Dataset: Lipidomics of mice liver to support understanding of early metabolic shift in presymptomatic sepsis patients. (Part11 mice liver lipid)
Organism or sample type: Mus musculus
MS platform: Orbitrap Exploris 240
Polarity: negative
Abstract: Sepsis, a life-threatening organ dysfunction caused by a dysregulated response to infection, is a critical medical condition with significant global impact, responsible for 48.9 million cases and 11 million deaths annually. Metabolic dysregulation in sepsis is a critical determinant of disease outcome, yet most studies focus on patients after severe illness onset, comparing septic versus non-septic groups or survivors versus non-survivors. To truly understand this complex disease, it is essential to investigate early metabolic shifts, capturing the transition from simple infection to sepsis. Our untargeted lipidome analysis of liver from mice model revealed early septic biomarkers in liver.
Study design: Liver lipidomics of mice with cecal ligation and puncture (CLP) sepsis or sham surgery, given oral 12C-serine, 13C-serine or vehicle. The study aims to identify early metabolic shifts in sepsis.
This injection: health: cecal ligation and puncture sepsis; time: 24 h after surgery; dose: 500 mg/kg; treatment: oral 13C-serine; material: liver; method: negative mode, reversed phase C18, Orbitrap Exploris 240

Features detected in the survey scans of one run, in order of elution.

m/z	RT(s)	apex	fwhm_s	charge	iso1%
926.498	484	1.1e5	9	1	63
348.984	484	7.0e4	20	-	-
1046.429	484	6.9e4	8	1	69
878.504	485	1.2e5	11	1	81
947.494	485	7.7e4	9	1	43
910.452	485	5.8e4	13	-	-
822.481	485	2.2e5	9	-	-
848.486	485	1.8e5	13	1	60
968.485	485	1.0e5	12	-	-
898.501	485	7.6e4	11	-	-
946.491	485	6.5e4	14	-	-
994.486	485	5.9e4	11	-	-
865.590	486	2.6e5	10	1	58
927.561	486	1.6e5	10	-	-
841.578	486	1.5e5	9	1	23
841.522	486	7.9e4	11	-	-
902.505	486	6.6e4	11	-	-
815.178	487	1.5e5	8	-	-
925.077	487	8.2e4	8	1	69
212.911	487	8.2e4	61	-	-
894.168	487	7.5e4	10	1	65
1480.037	487	6.4e4	5	1	91
909.451	487	5.9e4	11	-	-
896.185	487	2.8e5	10	1	80
932.105	487	2.4e5	9	1	80
922.077	487	1.1e5	9	2	79
796.597	488	1.3e5	10	-	-
933.577	488	8.0e4	8	-	-
916.471	488	7.3e4	15	-	-
928.565	488	5.8e4	9	-	-
593.123	488	5.6e4	16	-	-
903.152	489	3.5e5	9	-	-
862.596	489	1.4e5	10	1	52
817.177	489	1.1e5	8	1	80
512.166	489	1.0e5	15	-	-
892.172	489	1.0e5	9	-	-
995.548	489	8.5e4	9	-	-
787.575	489	8.2e4	9	1	56
975.427	489	8.1e4	9	1	52
897.483	489	6.5e4	14	-	-
